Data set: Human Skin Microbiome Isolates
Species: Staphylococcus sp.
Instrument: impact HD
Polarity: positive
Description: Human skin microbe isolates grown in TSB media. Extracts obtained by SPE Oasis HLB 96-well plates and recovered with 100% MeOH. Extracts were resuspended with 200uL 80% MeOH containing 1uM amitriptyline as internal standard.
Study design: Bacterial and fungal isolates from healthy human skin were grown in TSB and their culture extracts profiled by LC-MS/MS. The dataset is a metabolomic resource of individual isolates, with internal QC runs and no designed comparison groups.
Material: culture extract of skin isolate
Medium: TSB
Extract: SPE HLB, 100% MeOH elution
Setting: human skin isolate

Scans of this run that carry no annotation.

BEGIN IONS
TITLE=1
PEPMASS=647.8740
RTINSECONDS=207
70.0318 5
183.1293 9
197.1104 6
211.1265 10
229.1385 4
263.1255 56
264.1284 10
296.1857 5
312.1810 5
360.1836 100
361.1863 24
440.2463 5
523.2858 8
541.2953 13
END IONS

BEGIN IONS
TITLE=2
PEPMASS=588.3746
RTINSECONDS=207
70.0317 11
86.0657 7
120.0544 4
183.1293 40
184.1324 5
211.1267 54
212.1297 7
217.1166 7
245.1133 8
263.1252 100
264.1284 16
306.2066 4
324.2175 11
376.2151 6
586.3593 11
END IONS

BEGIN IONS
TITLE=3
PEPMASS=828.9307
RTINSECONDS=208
115.0594 5
209.0744 5
226.1021 18
244.1141 26
245.1156 5
323.1613 7
341.1724 100
342.1750 20
395.2221 7
406.2023 7
434.1980 21
435.2016 5
436.2502 7
488.2468 6
526.2671 12
531.2538 8
616.3454 6
644.3402 10
645.3428 10
673.3386 24
674.3416 10
END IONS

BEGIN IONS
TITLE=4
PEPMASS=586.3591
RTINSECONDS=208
70.0317 10
86.0655 7
183.1292 37
184.1318 5
211.1266 53
212.1299 8
263.1252 100
264.1284 20
306.2066 5
324.2178 10
376.2148 5
586.3589 10
END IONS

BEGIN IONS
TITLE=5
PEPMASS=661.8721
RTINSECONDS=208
70.0316 7
86.0652 7
120.0543 5
169.1124 4
183.1288 6
197.1096 7
229.1385 10
245.0982 100
246.1013 14
263.1251 7
296.1857 5
297.1750 5
298.1652 12
342.1724 9
355.1519 4
360.1826 8
397.2377 18
398.2399 5
455.2599 9
496.3097 19
583.3221 18
584.3225 8
END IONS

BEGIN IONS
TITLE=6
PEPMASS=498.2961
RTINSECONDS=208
70.0316 37
86.0654 32
116.0438 83
120.0544 74
130.0236 20
169.1129 24
171.1277 90
195.0926 21
197.1093 43
199.1257 82
217.1153 36
226.1028 27
227.0870 39
229.1373 23
245.1141 43
296.1852 21
342.1720 100
343.1742 21
395.2571 24
427.2672 25
455.2612 43
456.2624 21
END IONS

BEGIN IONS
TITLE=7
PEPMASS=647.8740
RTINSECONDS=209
70.0315 6
169.1126 4
183.1297 11
195.0936 4
197.1100 6
211.1263 15
229.1385 18
263.1252 55
264.1282 11
296.1855 5
310.2014 4
312.1807 5
328.2127 5
360.1832 100
361.1862 24
440.2457 4
523.2861 5
541.2959 10
END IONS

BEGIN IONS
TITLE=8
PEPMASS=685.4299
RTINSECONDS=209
70.0317 8
86.0656 8
183.1293 80
184.1326 10
211.1266 100
212.1297 12
217.1166 40
231.1544 30
245.1135 64
246.1166 11
324.2179 40
325.2210 8
342.1720 26
358.2044 8
427.2647 9
441.3019 60
442.3051 18
455.2605 26
456.2637 8
568.3482 13
588.3748 6
685.4294 29
END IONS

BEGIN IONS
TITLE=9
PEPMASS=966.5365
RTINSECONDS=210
263.1254 13
360.1834 100
361.1865 22
381.2061 5
409.2023 15
480.2785 5
508.2740 22
509.2772 6
607.3447 10
END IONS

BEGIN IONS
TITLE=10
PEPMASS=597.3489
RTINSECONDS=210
86.0653 32
101.0421 20
116.0437 65
120.0541 18
197.1094 17
199.0892 16
226.1023 47
227.0865 54
242.1348 23
296.1852 22
297.1762 26
298.1647 52
342.1722 50
345.7042 18
397.2377 82
398.2404 21
427.2650 17
455.2610 42
496.3101 100
497.3131 28
583.3224 34
593.3655 25
END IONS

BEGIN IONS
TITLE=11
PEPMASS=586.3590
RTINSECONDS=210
70.0319 17
86.0652 9
120.0547 8
169.1122 7
183.1293 44
184.1333 4
197.1092 7
211.1266 54
212.1295 6
217.1168 7
245.1068 9
263.1252 100
264.1280 20
324.2171 11
342.1736 4
376.2154 5
586.3597 9
END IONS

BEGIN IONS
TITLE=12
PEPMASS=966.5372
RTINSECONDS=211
263.1255 14
360.1837 100
361.1867 22
381.2065 5
409.2026 16
480.2784 5
508.2744 23
509.2773 6
607.3449 9
END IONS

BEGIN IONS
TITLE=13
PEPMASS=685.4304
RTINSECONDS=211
70.0317 14
86.0655 25
183.1295 83
184.1324 9
185.1452 31
211.1267 100
212.1297 13
213.1422 14
217.1167 36
231.1544 50
245.1136 57
246.1166 9
324.2181 40
342.1729 23
404.7202 10
441.3024 56
442.3058 16
455.2607 23
510.8000 16
511.3011 11
568.3482 14
685.4305 26
END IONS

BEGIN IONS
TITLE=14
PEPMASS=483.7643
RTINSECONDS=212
70.0315 32
120.0541 10
140.0463 21
169.1125 75
185.0723 14
197.1097 64
198.1139 9
263.1254 100
264.1283 20
292.1176 16
296.1849 67
297.1883 12
310.1287 27
360.1832 78
361.1875 20
367.2616 11
381.2067 29
393.2428 17
395.2580 55
396.2631 13
409.2018 37
410.2040 9
END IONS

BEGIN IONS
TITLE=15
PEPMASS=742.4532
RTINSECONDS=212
127.0611 21
155.0590 51
183.1295 81
189.0677 12
211.1268 100
212.1298 12
217.1166 13
231.1544 33
245.1135 14
284.1270 27
302.1387 25
324.2182 42
371.2018 16
399.1964 28
441.3024 79
442.3055 22
484.2885 24
512.2842 27
597.3754 17
625.3714 29
626.3744 12
742.4528 34
END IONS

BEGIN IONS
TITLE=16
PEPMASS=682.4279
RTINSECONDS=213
70.0317 25
86.0656 51
183.1292 69
185.1452 72
211.1267 87
213.1425 43
229.1383 96
231.1542 100
245.1134 30
324.2181 44
404.7200 27
441.3022 78
455.2614 23
461.2653 29
462.2724 23
510.7998 75
511.3015 45
567.3442 40
567.8459 27
568.3481 29
623.8874 22
624.3904 19
END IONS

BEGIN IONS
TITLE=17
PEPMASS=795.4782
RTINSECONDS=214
86.0655 23
183.1294 28
199.0893 20
209.0747 18
211.1265 33
227.0868 19
231.1544 57
280.1531 38
308.1500 19
324.2178 17
326.1610 27
393.2431 28
421.2386 18
439.2500 26
441.3023 41
478.2625 21
566.3183 18
680.3942 25
680.8948 20
736.9366 21
737.4388 18
795.4772 100
END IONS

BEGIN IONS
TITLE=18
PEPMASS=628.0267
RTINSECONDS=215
70.0318 27
86.0655 53
118.0594 11
136.0512 100
169.1125 33
181.0768 57
183.1293 25
187.0880 15
197.1096 25
211.1265 18
229.1383 48
231.1542 60
258.0945 15
275.0898 21
292.1174 96
293.1201 17
310.2022 11
421.1668 49
422.1707 10
510.8011 9
548.3409 10
617.2926 11
END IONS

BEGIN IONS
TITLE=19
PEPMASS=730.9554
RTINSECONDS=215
70.0317 14
86.0659 14
169.1125 100
183.1291 16
197.1098 75
211.1262 17
231.1544 28
245.0988 18
263.1251 21
310.2018 18
360.1834 19
409.2021 17
441.3021 15
508.2740 15
510.8008 19
559.3284 30
559.8285 23
615.8715 35
616.3726 28
672.4144 16
672.9145 16
730.9542 45
END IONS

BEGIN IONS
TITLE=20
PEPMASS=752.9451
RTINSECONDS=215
263.1254 33
264.1287 5
360.1836 100
361.1866 24
638.3519 5
751.4382 6
END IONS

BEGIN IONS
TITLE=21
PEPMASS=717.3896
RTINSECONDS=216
169.1124 21
189.0676 6
197.1103 7
245.0983 100
246.1012 13
292.1173 7
310.1289 18
342.1718 13
381.2061 28
409.2021 57
410.2049 14
455.2603 17
472.2887 8
480.2776 14
508.2736 50
509.2766 15
555.3284 7
583.3232 53
584.3263 20
607.3448 15
608.3470 6
682.3935 8
END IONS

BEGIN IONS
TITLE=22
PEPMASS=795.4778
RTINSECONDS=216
86.0655 38
169.1118 23
183.1296 41
189.0674 44
199.0896 28
209.0744 23
211.1261 50
227.0869 30
231.1544 86
280.1526 51
308.1485 27
324.2186 25
326.1617 41
393.2431 42
421.2394 25
439.2507 37
441.3019 43
478.2619 31
566.3178 25
680.3923 29
680.8959 25
795.4778 100
END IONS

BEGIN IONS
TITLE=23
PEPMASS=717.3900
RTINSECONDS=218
70.0314 9
86.0656 12
120.0547 11
169.1128 22
189.0674 57
197.1105 9
229.1387 9
245.0985 100
246.1020 15
310.1287 20
342.1718 15
360.1839 8
381.2067 28
409.2017 57
410.2039 13
455.2592 22
480.2787 13
508.2741 45
509.2763 14
583.3224 36
584.3158 23
607.3445 12
END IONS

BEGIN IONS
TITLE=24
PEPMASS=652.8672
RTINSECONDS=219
116.0438 35
169.1125 53
197.1097 19
226.1025 20
227.0865 23
245.1066 18
292.1174 17
296.1852 14
310.1291 38
342.1721 44
381.2061 55
409.2021 100
410.2052 24
427.2660 16
455.2609 44
472.2883 16
480.2782 23
508.2735 71
509.2768 22
583.3235 69
584.3257 27
607.3459 19
END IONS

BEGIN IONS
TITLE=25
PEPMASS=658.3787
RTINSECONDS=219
70.0317 9
120.0543 10
169.1126 7
183.1292 7
195.0940 6
197.1096 6
211.1268 8
217.1171 9
245.0987 100
246.1019 11
308.1858 7
342.1722 23
343.1760 6
358.2033 5
427.2647 9
455.2610 20
472.2875 10
486.2667 7
555.3278 6
583.3227 37
584.3257 14
638.3526 8
END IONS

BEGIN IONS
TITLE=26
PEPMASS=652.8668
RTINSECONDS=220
116.0437 40
120.0544 17
169.1125 57
197.1098 20
226.1023 20
227.0865 27
245.1052 24
296.1847 17
310.1291 39
342.1720 47
381.2061 59
409.2020 100
410.2054 26
427.2646 19
455.2607 49
472.2873 17
480.2774 22
508.2731 68
509.2773 21
583.3234 76
584.3250 25
607.3456 20
END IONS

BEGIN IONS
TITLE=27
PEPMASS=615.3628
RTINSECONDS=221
70.0318 35
86.0654 29
116.0437 90
120.0542 48
126.0293 22
169.1125 27
183.1296 33
195.0944 30
197.1099 27
211.1268 35
217.1162 32
226.1025 34
227.0871 46
245.1134 45
308.1857 25
342.1720 100
343.1743 24
427.2649 39
455.2613 70
472.2874 29
583.3242 75
584.3257 27
END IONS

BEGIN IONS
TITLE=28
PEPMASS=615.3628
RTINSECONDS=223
70.0318 48
86.0649 35
116.0435 91
120.0536 42
169.1116 30
183.1281 48
195.0942 41
197.1100 31
211.1275 52
217.1163 43
226.1023 46
227.0872 55
245.1143 48
308.1853 35
342.1717 100
427.2640 37
455.2599 74
456.2627 28
472.2896 41
537.3025 31
583.3218 66
584.3228 31
END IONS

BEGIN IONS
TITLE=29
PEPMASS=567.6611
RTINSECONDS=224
70.0315 25
86.0653 31
118.0594 18
169.1121 100
170.1155 12
183.1291 22
197.1099 34
211.1263 11
231.1543 31
241.0661 11
338.1251 39
339.1266 8
404.7202 12
409.2014 34
410.2043 8
437.1982 43
438.2016 12
496.8030 9
510.7993 18
511.3011 14
550.2877 9
559.3274 9
END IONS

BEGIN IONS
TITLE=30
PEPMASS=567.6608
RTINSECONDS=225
70.0317 20
86.0654 32
118.0597 16
169.1123 100
170.1159 11
183.1288 16
197.1095 28
211.1262 9
231.1543 28
241.0660 9
310.2027 8
338.1252 43
339.1275 9
404.7198 12
409.2012 28
410.2043 8
437.1982 35
438.2013 8
496.8015 8
510.7992 17
511.3025 11
550.2830 8
END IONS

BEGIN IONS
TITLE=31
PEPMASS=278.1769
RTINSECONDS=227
91.0241 47
105.0416 54
115.0271 15
117.0431 59
129.0444 22
141.0457 9
155.0630 38
178.0574 30
179.0649 37
191.0661 100
192.0715 27
193.0810 15
203.0673 31
204.0747 34
205.0824 55
217.0842 11
218.0916 69
219.0956 11
233.1164 66
234.1198 11
251.0663 13
278.1769 32
END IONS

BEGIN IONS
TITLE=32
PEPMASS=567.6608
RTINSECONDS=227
70.0313 23
86.0656 28
118.0589 14
120.0543 8
169.1122 100
170.1161 12
183.1298 22
197.1100 27
211.1265 14
231.1546 34
241.0673 14
338.1253 37
339.1313 8
404.7196 13
409.2017 33
437.1978 34
438.2001 12
461.2641 9
496.8024 11
510.8000 18
511.2987 15
550.2838 9
END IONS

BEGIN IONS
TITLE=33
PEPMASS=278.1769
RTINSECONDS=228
91.0240 44
105.0416 50
115.0267 13
117.0431 61
129.0444 24
155.0626 38
178.0574 34
179.0648 31
191.0663 100
192.0717 26
193.0814 14
203.0673 29
204.0748 30
205.0828 57
206.0869 9
217.0841 11
218.0918 63
219.0950 10
233.1162 67
234.1196 11
251.0667 15
278.1769 27
END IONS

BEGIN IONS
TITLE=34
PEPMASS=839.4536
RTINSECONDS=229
169.1120 18
227.0860 22
263.1282 13
296.1850 8
310.1282 18
340.1772 13
342.1711 9
381.2059 33
382.2091 8
409.2018 81
410.2047 20
455.2609 13
480.2783 23
489.2340 30
490.2368 8
508.2736 100
509.2761 30
583.3228 51
584.3255 17
607.3436 41
608.3475 16
809.4238 12
END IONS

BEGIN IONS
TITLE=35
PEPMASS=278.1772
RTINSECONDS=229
91.0240 49
105.0413 57
115.0267 14
117.0431 53
129.0444 24
155.0626 38
178.0574 26
179.0642 38
191.0661 100
192.0710 24
193.0816 18
203.0674 31
204.0743 37
205.0567 13
205.0828 48
217.0835 14
218.0910 63
219.0962 13
233.0553 15
233.1165 63
251.0671 64
278.1776 29
END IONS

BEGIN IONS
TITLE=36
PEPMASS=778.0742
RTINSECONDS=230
86.0649 43
120.0547 29
172.0508 33
183.1296 22
189.0673 69
211.1259 33
227.0860 22
229.1373 35
243.0927 41
263.1254 47
317.2078 23
324.2164 21
360.1840 100
361.1863 20
388.2481 22
455.3177 42
457.6960 27
459.2867 30
530.2201 23
560.3404 39
629.2895 26
673.4298 32
END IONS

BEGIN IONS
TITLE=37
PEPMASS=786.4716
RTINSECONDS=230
70.0319 37
86.0662 58
120.0540 39
129.0776 18
169.1119 26
183.1289 49
189.0673 100
211.1263 63
227.0864 19
229.1378 35
231.1539 87
263.1264 66
280.1517 20
324.2194 20
360.1833 59
393.2417 38
441.3040 42
442.3017 19
478.2611 35
552.3157 19
601.3330 20
615.3467 19
END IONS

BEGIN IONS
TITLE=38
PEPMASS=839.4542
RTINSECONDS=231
169.1120 20
189.0674 9
227.0862 23
263.1282 15
296.1839 8
310.1283 17
340.1773 13
342.1729 9
381.2063 31
409.2018 87
410.2047 21
455.2612 13
480.2776 22
489.2349 27
490.2375 9
508.2738 100
509.2768 26
583.3237 47
584.3243 18
607.3441 38
608.3476 12
809.4216 12
END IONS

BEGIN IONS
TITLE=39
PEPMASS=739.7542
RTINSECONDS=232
70.0315 26
86.0652 58
120.0541 30
150.0348 33
183.1288 27
189.0679 99
199.0890 32
211.1251 25
227.0870 70
229.1383 24
245.1135 22
263.1269 67
340.1776 18
342.1719 45
455.2587 35
472.2859 23
486.2672 21
489.2333 41
583.3222 100
584.3253 38
718.3604 20
718.8651 18
END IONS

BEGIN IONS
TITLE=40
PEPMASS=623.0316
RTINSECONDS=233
171.0546 4
189.0675 19
289.9305 7
290.9158 4
291.9254 4
329.9485 4
331.9435 13
351.9512 9
353.9463 4
393.9634 22
395.9614 5
413.9706 14
415.9661 13
455.9832 18
457.9783 7
475.9892 21
477.9850 36
478.9824 4
540.0035 100
541.0065 11
558.0148 32
623.0314 93
END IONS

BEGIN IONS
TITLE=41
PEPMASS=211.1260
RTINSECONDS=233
70.0321 66
72.0107 6
86.0658 20
95.0568 6
98.0308 64
110.0309 8
111.9993 9
112.9618 7
114.0635 20
134.9979 6
138.1036 86
139.1068 11
140.1207 7
148.9880 6
153.0459 15
154.0512 100
155.0573 6
155.1335 9
183.1278 27
185.0494 7
193.1115 6
211.1269 82
END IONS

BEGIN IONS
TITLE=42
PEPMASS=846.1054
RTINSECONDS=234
70.0318 24
86.0653 57
120.0542 48
169.1118 65
183.1287 40
189.0660 28
197.1104 26
211.1264 43
231.1534 67
263.1255 24
338.1251 47
388.2493 30
409.2022 61
437.1979 100
441.3018 48
459.2872 30
550.2849 40
559.7466 49
560.3389 53
673.4257 35
715.8381 27
820.4946 39
END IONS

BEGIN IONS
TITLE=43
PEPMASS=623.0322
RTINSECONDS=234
189.0671 13
287.9362 4
289.9310 7
290.9153 4
329.9481 4
331.9437 12
351.9508 9
353.9463 5
393.9637 23
395.9604 4
413.9706 13
415.9654 14
455.9822 19
457.9791 6
475.9894 21
477.9848 39
540.0038 100
541.0071 10
558.0150 35
623.0320 98
END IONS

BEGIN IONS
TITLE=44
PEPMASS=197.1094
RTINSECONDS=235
70.0312 46
72.0472 16
98.0304 48
98.9466 13
99.0338 7
100.0444 5
109.0519 5
111.9983 9
116.9593 5
124.0851 55
124.9917 6
125.0857 6
126.0529 13
137.0456 8
141.1151 16
150.9461 5
153.0439 20
154.0511 100
155.0563 6
169.1104 38
195.0920 8
197.1088 43
END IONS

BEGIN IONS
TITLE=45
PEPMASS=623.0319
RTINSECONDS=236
189.0669 13
269.9225 5
287.9344 5
289.9306 9
290.9150 4
291.9264 4
329.9475 5
331.9436 13
351.9516 9
353.9477 5
393.9633 23
395.9585 5
413.9703 16
415.9653 15
455.9827 21
457.9778 6
475.9891 23
477.9856 40
540.0035 100
541.0061 10
558.0161 32
623.0314 95
END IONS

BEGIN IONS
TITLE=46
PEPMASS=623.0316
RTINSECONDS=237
86.0290 5
171.0556 5
189.0672 30
269.9237 4
289.9305 7
290.9149 4
291.9265 5
331.9435 13
351.9510 9
353.9462 5
373.9554 4
393.9630 23
413.9715 16
415.9661 15
455.9818 20
457.9794 7
475.9902 25
477.9851 38
540.0036 100
541.0069 11
558.0150 32
623.0309 95
END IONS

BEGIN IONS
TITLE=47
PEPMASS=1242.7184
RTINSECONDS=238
189.0676 9
318.1332 9
341.2091 8
360.1825 6
426.3008 9
431.2242 8
454.2977 9
488.2448 12
573.3372 19
574.3411 7
601.3353 42
602.3416 14
771.4401 11
789.4191 56
790.4174 22
884.5265 14
941.5444 7
942.5496 7
1026.6458 6
1054.6346 40
1055.6338 18
1242.7191 100
END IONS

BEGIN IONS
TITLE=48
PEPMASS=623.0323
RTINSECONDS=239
125.9656 5
189.0675 8
269.9220 5
287.9344 4
289.9315 7
290.9152 5
291.9259 4
331.9445 12
351.9512 9
353.9456 4
373.9557 4
393.9626 22
413.9703 15
415.9665 13
455.9821 21
457.9783 6
475.9889 21
477.9848 38
540.0036 100
541.0065 11
558.0145 34
623.0317 97
END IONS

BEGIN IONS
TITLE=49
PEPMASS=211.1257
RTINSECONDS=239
70.0311 60
72.0112 15
86.0660 41
91.0243 10
92.9897 19
98.0309 81
114.0642 40
127.0625 9
138.1032 94
139.1077 14
148.9882 15
153.0424 23
154.0510 94
155.1316 20
166.1001 10
167.0363 10
169.0559 13
183.1290 62
185.0512 14
193.0553 14
194.0978 9
211.1259 100
END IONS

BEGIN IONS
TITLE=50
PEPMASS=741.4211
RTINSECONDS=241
227.1013 12
231.1538 5
255.0984 55
256.1012 8
283.0951 100
284.0983 19
380.1529 89
381.1560 23
465.2437 9
493.2399 22
494.2447 8
END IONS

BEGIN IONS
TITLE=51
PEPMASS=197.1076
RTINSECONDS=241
70.0314 37
72.0474 10
86.9757 4
95.0551 4
98.0093 6
98.0305 58
98.9458 9
100.0462 6
105.0414 6
111.9991 10
124.0860 43
125.0902 8
126.0058 20
127.0119 6
137.0477 7
141.1145 19
149.0893 4
152.0815 4
153.0462 19
154.0507 100
169.1111 33
180.0817 9
END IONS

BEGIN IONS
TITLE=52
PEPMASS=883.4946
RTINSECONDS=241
86.0659 42
120.0546 42
129.0770 24
166.0638 18
186.1044 24
215.0871 20
223.0921 29
229.1405 22
263.1264 29
328.1776 100
329.1786 18
360.1838 21
370.1684 42
371.1699 17
427.2478 29
620.3501 23
668.3755 36
669.3797 18
700.3503 18
781.4675 26
799.4216 23
883.4891 35
END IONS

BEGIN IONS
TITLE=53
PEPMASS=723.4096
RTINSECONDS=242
70.0311 25
84.0503 19
86.0296 21
86.0655 57
120.0547 87
129.0763 32
130.0237 18
136.0510 33
143.0569 23
147.0532 21
155.0592 27
171.0554 39
183.1307 22
189.0682 100
199.0898 19
226.1027 21
229.1376 26
255.0988 48
283.0953 98
307.0985 28
380.1521 63
420.1908 33
END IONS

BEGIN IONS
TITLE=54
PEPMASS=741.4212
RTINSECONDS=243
70.0309 8
86.0655 11
115.0608 8
120.0549 16
127.0617 10
129.0773 8
155.0587 12
171.0544 8
183.1295 13
189.0686 9
211.1261 13
227.0963 10
255.0976 66
256.1018 11
263.1252 19
283.0949 100
284.0982 21
360.1839 10
380.1523 89
381.1553 20
493.2399 24
622.0295 9
END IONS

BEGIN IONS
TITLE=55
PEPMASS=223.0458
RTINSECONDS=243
130.9757 9
151.0020 8
169.0150 14
180.9618 5
189.0021 5
190.9822 82
191.9831 11
192.9794 7
196.9572 6
207.0134 70
208.0172 9
208.9945 100
209.9963 17
210.9971 6
214.9686 7
END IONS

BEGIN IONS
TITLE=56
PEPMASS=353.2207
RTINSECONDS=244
95.0184 5
105.0430 5
110.0441 5
120.0565 5
121.9959 6
129.0801 5
130.9764 13
143.0620 7
148.9914 7
152.0486 6
175.0649 6
179.0858 5
193.0778 29
197.0863 5
203.0877 14
204.0914 5
235.1516 11
259.1550 29
270.1722 5
335.2108 9
351.2036 38
353.2204 100
END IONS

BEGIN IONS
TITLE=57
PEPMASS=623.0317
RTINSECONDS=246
125.9651 4
269.9236 5
287.9346 4
289.9308 7
290.9154 5
291.9267 5
331.9436 14
333.9389 4
351.9511 10
373.9572 5
393.9641 23
395.9600 4
413.9696 16
415.9658 14
455.9821 21
457.9789 8
475.9888 23
477.9856 40
540.0034 100
541.0051 11
558.0153 34
623.0313 92
END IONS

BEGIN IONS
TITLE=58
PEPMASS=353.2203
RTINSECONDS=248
84.0488 7
85.0326 8
91.0235 7
98.0301 10
110.0427 21
119.0579 9
120.0531 6
125.0689 6
130.9746 7
157.0758 7
159.0936 7
183.0555 11
185.1126 20
198.0690 7
208.0934 18
209.0981 12
254.1019 25
259.1568 8
270.1750 6
335.2029 11
351.2038 40
353.2200 100
END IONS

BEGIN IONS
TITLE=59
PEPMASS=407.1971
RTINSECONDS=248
70.0321 5
84.0487 5
86.0665 5
105.0411 28
110.0426 10
113.0319 5
120.0546 13
122.0709 6
129.0771 15
130.9749 5
136.0514 5
169.1103 4
197.1073 5
211.1261 5
263.0684 5
264.0689 3
335.0442 6
351.1325 17
352.1357 4
405.2237 4
405.2502 6
407.1979 100
END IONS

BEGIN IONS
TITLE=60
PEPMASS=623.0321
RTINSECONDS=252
289.9309 7
331.9432 10
351.9510 8
353.9464 5
393.9631 21
395.9593 4
413.9704 14
415.9653 12
455.9828 18
457.9775 6
475.9894 21
477.9849 39
478.9843 4
540.0035 98
541.0065 10
558.0152 30
623.0311 100
END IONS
